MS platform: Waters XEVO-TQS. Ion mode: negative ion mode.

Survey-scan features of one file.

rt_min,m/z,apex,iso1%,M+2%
1.97,283.203,1.5e6,-,-
1.97,61.122,1.4e6,-,-
1.97,311.504,1.1e6,-,-
1.97,232.874,8.9e5,-,-
1.97,229.992,7.9e5,-,-
1.97,326.743,5.6e5,-,-
2.01,206.684,1.8e6,-,-
2.01,134.898,1.7e6,-,-
2.01,207.068,1.3e6,-,-
2.01,207.260,1.1e6,-,-
2.01,283.331,8.4e5,-,-
2.04,207.004,2.7e6,-,-
2.04,206.619,1.8e6,-,-
2.04,206.748,1.8e6,-,-
2.04,207.132,1.8e6,-,-
2.04,207.324,9.9e5,-,-
2.04,228.711,8.8e5,-,-
2.07,339.037,1.3e6,-,-
2.07,132.913,6.9e5,-,-
2.11,147.322,1.7e6,-,-
2.11,233.066,1.2e6,-,-
2.11,147.386,9.2e5,-,-
2.14,168.966,2.1e6,-,-
2.14,168.582,1.9e6,-,-
2.14,311.248,1.9e6,-,-
2.14,135.987,1.5e6,-,-
2.14,148.218,1.1e6,-,-
2.14,147.834,9.3e5,-,-
2.14,136.307,8.0e5,-,-
2.18,61.058,1.9e6,-,-
2.18,169.158,1.7e6,-,-
2.18,338.973,1.2e6,-,-
2.18,136.051,9.3e5,-,-
2.18,296.777,6.1e5,-,-
2.21,311.120,2.2e6,-,-
2.24,259.895,1.3e6,-,-
2.24,297.098,1.1e6,-,-
2.24,283.395,1.0e6,-,-
2.28,310.992,1.6e6,-,-
2.28,325.591,1.4e6,-,-
